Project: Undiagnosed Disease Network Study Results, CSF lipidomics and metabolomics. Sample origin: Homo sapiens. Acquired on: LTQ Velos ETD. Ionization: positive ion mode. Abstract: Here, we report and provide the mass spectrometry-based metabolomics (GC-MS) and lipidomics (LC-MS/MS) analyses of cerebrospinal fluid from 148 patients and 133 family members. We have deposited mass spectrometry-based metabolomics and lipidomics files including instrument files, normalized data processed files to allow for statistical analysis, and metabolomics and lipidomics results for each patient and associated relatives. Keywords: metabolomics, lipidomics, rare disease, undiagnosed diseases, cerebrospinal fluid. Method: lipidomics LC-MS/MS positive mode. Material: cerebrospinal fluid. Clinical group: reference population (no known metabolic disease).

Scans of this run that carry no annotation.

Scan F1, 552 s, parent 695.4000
116.878 1
184.073 1
233.039 1
353.188 6
376.088 1
390.802 1
403.408 1
409.780 1
424.248 1
483.898 1
500.881 1
523.129 1
525.206 1
581.282 17
637.344 100
695.395 51

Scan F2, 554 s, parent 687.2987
147.117 2
189.165 1
198.993 21
239.047 3
245.094 2
275.025 2
331.087 26
387.150 68
519.112 16
575.175 83
631.237 100
687.300 22

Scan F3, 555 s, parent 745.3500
341.184 8
381.129 15
397.180 9
485.054 12
503.288 16
599.380 12
641.663 12
645.311 9
646.892 14
655.340 10
659.261 12
660.290 22
668.171 13
669.313 9
671.543 13
676.654 13
683.188 13
685.360 41
686.908 13
687.537 21
701.542 19
702.643 34
706.905 9
709.246 10
713.550 12
726.909 44
727.644 80
728.664 100

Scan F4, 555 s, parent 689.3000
147.117 4
189.032 2
189.165 2
198.993 11
199.996 2
200.990 24
239.048 4
245.095 3
277.022 2
331.087 8
332.090 6
333.085 28
387.151 13
388.154 17
389.148 70
519.113 2
520.115 4
521.109 18
575.176 6
576.178 23
577.172 88
631.236 2
632.241 25
633.236 100
689.299 21

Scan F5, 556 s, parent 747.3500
301.247 7
309.144 7
501.292 11
547.338 13
597.148 8
617.458 14
618.356 12
631.161 10
632.315 9
641.252 8
655.534 8
659.399 10
660.996 9
662.137 18
669.536 15
673.358 10
684.523 13
686.671 20
687.347 72
688.358 44
689.440 19
703.416 26
709.669 7
711.453 15
728.429 22
729.547 92
730.452 100
739.059 31

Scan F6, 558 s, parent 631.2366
147.118 1
189.032 2
198.993 12
239.048 5
245.095 2
275.024 3
331.087 92
387.150 25
463.049 1
519.112 24
575.175 100
631.238 26

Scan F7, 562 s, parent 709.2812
463.166 1
651.322 21
659.289 1
709.281 100

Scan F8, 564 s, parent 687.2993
147.117 2
189.165 1
198.993 21
239.048 3
245.095 2
275.025 2
331.087 27
387.150 71
519.112 15
575.175 82
631.238 100
687.301 23

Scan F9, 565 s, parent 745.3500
221.102 4
357.427 4
397.140 4
415.165 4
489.378 4
503.316 5
504.310 4
557.385 3
615.231 5
639.560 4
651.479 4
657.323 4
659.230 3
660.228 10
683.870 3
685.294 20
686.193 7
687.349 6
694.506 3
699.553 6
700.313 3
701.343 6
702.059 4
706.869 5
709.195 8
713.414 4
727.458 100
728.511 42

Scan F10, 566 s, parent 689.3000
147.118 3
184.075 3
189.032 2
189.165 2
198.993 9
199.995 2
200.990 25
239.048 3
245.095 1
277.021 2
329.271 1
331.087 6
332.090 3
333.084 34
357.151 1
387.150 8
388.154 14
389.147 76
449.891 1
520.117 3
521.109 18
575.172 5
576.179 15
577.173 97
631.760 1
632.240 15
633.236 100
689.299 20

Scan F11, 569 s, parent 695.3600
91.958 2
94.121 2
101.909 2
111.945 2
126.963 2
184.074 100
185.077 14
218.150 2
225.966 2
321.326 2
338.172 2
338.373 2
457.194 6
465.127 2
511.794 2
622.297 2
637.303 5
674.328 2

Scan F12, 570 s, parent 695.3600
184.062 100
185.129 11
312.213 4
365.107 13
391.321 4
409.331 6
457.125 11
511.373 7
563.272 5
565.464 7
577.514 5
610.284 11
619.492 9
621.532 16
632.156 6
634.619 6
635.430 28
636.487 5
637.417 28
639.376 5
651.368 8
656.820 8
659.571 10
663.471 8
665.438 4
676.285 6
677.548 30
678.602 6

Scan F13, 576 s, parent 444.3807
137.045 1
282.355 2
285.270 3
295.139 1
311.290 1
325.379 2
341.215 2
342.243 100
342.926 1
359.070 2
367.288 1
370.279 1
381.164 2
384.200 2
385.387 1
386.402 1
399.301 1
408.264 2
409.206 3
426.222 10
427.260 34

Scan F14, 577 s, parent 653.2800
99.026 1
329.098 9
385.161 4
409.065 8
485.097 2
541.159 36
597.222 100
653.284 73

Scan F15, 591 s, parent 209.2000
99.121 3
107.051 1
109.143 2
113.115 4
125.124 1
133.085 2
135.096 5
138.145 1
139.122 17
149.108 40
150.083 1
151.146 10
152.160 16
158.147 1
163.115 9
165.169 2
167.213 33
177.193 1
181.137 10
191.139 100
204.204 1

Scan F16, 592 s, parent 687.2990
147.117 2
198.993 19
239.048 2
245.095 2
275.024 1
331.087 23
387.150 66
519.112 14
575.175 78
631.238 100
687.301 24

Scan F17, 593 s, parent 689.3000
147.117 2
189.032 1
189.165 1
198.993 8
199.997 1
200.990 16
239.047 3
245.095 2
277.022 1
331.087 5
332.090 5
333.084 20
387.150 11
388.154 16
389.147 60
519.113 2
520.115 4
521.109 13
575.176 5
576.178 20
577.172 75
631.237 3
632.241 26
633.235 100
689.299 23

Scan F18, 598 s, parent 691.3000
147.117 3
189.032 2
198.993 2
200.990 42
201.993 10
202.994 4
239.047 4
240.052 2
245.094 3
277.022 2
333.084 31
334.088 24
335.090 8
387.151 2
388.153 5
389.147 50
390.151 70
391.153 29
521.108 8
522.113 20
523.114 9
577.171 26
578.175 92
579.178 66
633.234 11
634.238 100
635.241 85
691.305 24

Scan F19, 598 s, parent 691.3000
389.188 2
390.180 2
577.257 1
578.238 4
579.274 2
633.660 22
634.436 100
635.266 48

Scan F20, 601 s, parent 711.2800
709.913 1
709.965 1
710.025 1
710.082 1
710.285 90
710.539 1
710.913 1
710.967 1
711.027 1
711.085 1
711.280 100
711.541 1
711.597 1
711.660 1

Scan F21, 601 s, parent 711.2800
561.462 100

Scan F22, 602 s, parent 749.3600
429.111 3
560.980 6
599.127 3
603.402 3
605.295 3
619.060 6
661.331 2
663.443 3
664.337 8
667.294 3
670.053 4
675.188 3
685.770 3
686.900 3
688.209 5
689.374 53
690.324 100
691.351 43
704.988 5
710.929 3
712.987 4
713.716 4
717.632 4
730.546 4
731.548 15
732.509 3
740.158 12
741.156 3

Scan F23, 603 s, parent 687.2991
147.117 2
198.993 19
239.048 2
245.095 2
275.024 2
331.087 24
387.150 67
519.112 14
575.175 79
631.238 100
687.301 23

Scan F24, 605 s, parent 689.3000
147.117 2
189.032 1
198.993 4
200.990 16
239.047 2
245.094 1
331.087 4
332.091 4
333.084 19
387.150 8
388.154 12
389.147 54
520.118 2
521.109 13
575.177 3
576.178 14
577.172 74
632.241 15
633.235 100
689.299 22

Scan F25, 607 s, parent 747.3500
463.201 6
497.482 6
529.286 6
547.269 11
597.762 8
613.013 7
615.428 9
617.301 11
618.334 12
661.462 6
662.730 15
669.646 7
673.434 10
674.496 8
684.028 9
686.522 18
687.481 29
688.494 38
689.412 80
703.351 6
711.529 11
715.576 12
717.662 7
728.616 12
729.553 100
730.586 40
738.944 40
739.651 20

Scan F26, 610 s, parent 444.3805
114.058 6
225.119 4
242.117 4
257.308 16
299.055 4
300.839 9
314.190 7
321.111 6
324.388 10
325.329 12
335.361 5
341.006 61
357.095 13
359.025 16
362.890 5
367.358 12
372.953 8
384.243 16
385.104 8
386.148 8
387.106 11
400.733 9
402.078 4
409.244 12
414.199 4
416.995 6
426.273 46
427.266 100

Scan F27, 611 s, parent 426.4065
133.086 100
160.870 34
331.788 34
354.292 30
366.152 42
367.764 37
370.945 39
408.340 38

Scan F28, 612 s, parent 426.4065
239.132 13
253.255 5
267.275 5
268.165 4
309.215 6
326.791 5
337.319 3
338.192 3
339.173 6
340.672 4
341.809 4
354.395 6
365.254 4
366.225 15
367.211 11
368.172 7
369.196 3
380.426 7
382.234 5
383.041 4
384.104 7
390.318 5
391.280 7
394.343 7
408.239 34
409.260 100
409.954 5
418.315 8

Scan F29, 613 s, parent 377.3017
85.086 100
86.082 23
87.054 14
92.068 62
102.136 14
113.046 3
116.127 9
132.036 75
135.036 19
195.235 6
209.191 3
219.043 2
227.243 3
229.186 4
237.084 2
239.263 2
241.216 2
247.116 3
261.115 3
275.282 2
289.310 3
317.256 10
319.242 5
331.363 3
333.257 4
341.260 7
359.221 19
360.324 20

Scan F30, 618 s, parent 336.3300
109.117 1
123.106 1
135.130 2
142.160 2
165.190 2
179.171 1
182.168 1
184.211 3
189.205 1
191.170 1
198.249 3
203.171 1
207.266 1
210.174 2
212.218 4
221.258 3
224.231 2
226.203 4
235.293 2
238.243 3
240.294 5
252.302 3
254.281 3
266.281 3
277.247 1
280.324 2
301.334 32
319.338 100

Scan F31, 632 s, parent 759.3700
219.177 2
281.121 2
283.199 2
374.337 5
504.025 2
505.253 16
506.162 5
569.323 2
629.634 2
631.162 2
643.276 2
665.609 3
674.206 4
674.984 3
683.682 5
691.376 4
696.329 2
698.814 3
699.472 5
701.354 100
702.376 2
703.443 7
715.270 3
720.753 3
723.318 2
740.005 2
741.407 12
742.503 3

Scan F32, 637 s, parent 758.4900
219.268 5
281.001 9
283.170 4
374.183 20
407.232 4
429.216 5
503.086 7
504.153 4
505.248 100
506.295 5
540.349 4
660.211 4
673.067 15
674.099 6
681.327 4
684.319 4
697.834 8
698.658 11
699.504 6
700.346 5
701.351 12
702.460 7
703.252 4
714.271 4
722.409 5
726.228 4
740.378 24
741.423 23

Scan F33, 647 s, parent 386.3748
91.071 5
97.103 6
130.079 7
151.962 4
171.132 5
181.110 5
184.201 5
186.200 5
198.997 6
225.230 5
238.137 5
255.173 17
256.277 5
272.145 5
298.360 7
301.914 8
323.263 13
324.189 9
328.199 19
329.388 7
331.281 24
334.252 5
345.292 8
350.306 10
351.171 28
368.207 33
369.225 100
382.387 12

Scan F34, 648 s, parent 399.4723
115.038 25
123.122 3
181.132 2
193.077 2
195.138 3
199.081 15
225.184 3
227.130 2
239.223 3
255.226 12
267.052 6
269.246 5
273.290 2
296.242 2
299.151 100
300.235 3
311.285 72
325.072 4
339.209 9
340.226 4
341.241 4
343.204 5
353.371 6
363.384 5
367.331 2
376.397 10
381.265 25
382.350 6

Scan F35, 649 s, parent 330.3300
186.165 1
312.345 90
313.332 100

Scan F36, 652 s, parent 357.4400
356.294 4
356.352 1
356.434 12
357.148 6
357.302 2
357.361 1
357.440 100

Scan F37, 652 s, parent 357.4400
113.127 10
125.133 7
137.130 7
171.147 15
181.216 8
183.185 11
197.094 11
207.166 11
209.185 19
225.212 17
239.157 12
245.265 9
253.211 10
255.270 66
257.300 7
261.313 9
265.264 16
269.124 20
273.305 10
283.283 17
293.153 7
297.295 22
299.116 11
311.348 100
321.282 28
329.397 8
339.255 66
340.255 14

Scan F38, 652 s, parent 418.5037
98.976 4
208.108 2
331.345 1
357.439 14
375.447 3
376.457 100
377.461 26

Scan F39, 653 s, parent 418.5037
269.285 1
345.009 2
359.426 100
360.393 5
361.247 2
375.321 2
376.418 34
377.420 11
383.206 2
400.275 5
401.235 11
402.227 1

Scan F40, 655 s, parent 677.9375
357.440 16
358.150 1
358.211 2
358.293 2
358.316 2
358.335 2
358.357 2
358.377 2
375.450 4
376.457 100
377.460 21
439.127 1
495.192 1
551.353 2

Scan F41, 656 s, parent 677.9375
357.659 7
358.443 100
359.418 14
376.385 6
551.302 1
661.472 4

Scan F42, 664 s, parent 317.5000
74.097 7
111.152 100
112.055 6
133.132 6
203.137 8
205.096 7
247.306 7
251.785 7
298.752 10

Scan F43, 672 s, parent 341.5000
123.045 15
137.145 15
169.129 8
181.105 9
183.142 10
185.124 10
186.990 6
197.164 11
209.147 46
211.067 17
223.176 12
227.176 7
237.127 6
253.226 24
255.079 7
257.072 14
267.196 14
271.200 8
281.202 28
283.169 15
285.299 14
295.121 18
299.234 14
305.114 13
307.104 6
309.261 9
323.189 100
324.251 11

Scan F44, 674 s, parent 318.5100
138.012 64
142.136 27
257.320 27
274.118 24
282.698 55
291.123 53
300.352 80
301.123 42
316.677 100

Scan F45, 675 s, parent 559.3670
181.158 7
241.008 6
255.152 7
293.234 8
313.234 7
343.015 7
369.341 6
427.107 9
429.410 13
447.444 7
461.257 8
471.330 7
474.313 8
485.291 10
496.361 7
497.342 7
499.183 35
500.573 9
501.334 28
503.400 23
515.298 13
517.422 7
523.510 9
524.406 8
540.701 29
541.399 100
542.437 57
550.064 9

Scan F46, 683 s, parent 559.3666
172.021 2
267.205 2
269.200 2
277.697 4
281.154 3
308.185 2
353.175 3
354.237 3
395.214 4
397.118 2
437.223 3
453.466 3
458.705 4
471.265 3
477.343 3
485.292 3
499.278 8
500.245 3
501.509 2
503.265 100
503.989 4
515.675 2
519.757 3
523.193 4
527.639 4
540.772 2
541.589 11
542.462 9

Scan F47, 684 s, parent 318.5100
108.074 30
122.159 15
124.159 9
141.179 8
148.096 10
157.155 19
159.180 8
169.122 14
183.168 8
202.228 8
246.263 16
258.099 9
261.074 12
301.174 100

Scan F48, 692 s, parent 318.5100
96.108 39
108.056 49
124.165 36
142.906 58
157.180 100
182.155 23
202.259 33
214.216 37
217.249 16
243.284 28
261.203 13
278.293 22
296.683 21
300.160 63
301.278 63
315.671 31

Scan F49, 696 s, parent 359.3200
109.101 67
112.054 53
115.122 44
164.173 56
255.123 84
267.948 56
305.717 45
341.304 100
347.200 46

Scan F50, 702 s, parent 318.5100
99.134 35
101.072 34
135.141 19
136.173 22
157.066 71
175.217 54
221.262 35
247.274 30
260.287 21
281.730 21
283.323 23
299.984 100
301.247 99

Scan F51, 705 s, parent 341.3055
81.061 3
95.077 4
109.077 3
111.112 3
123.088 4
125.093 1
137.087 2
153.156 1
179.157 1
181.159 1
193.209 1
201.230 1
209.053 1
249.278 2
253.202 1
267.219 7
281.095 1
285.227 13
323.128 3
341.303 100
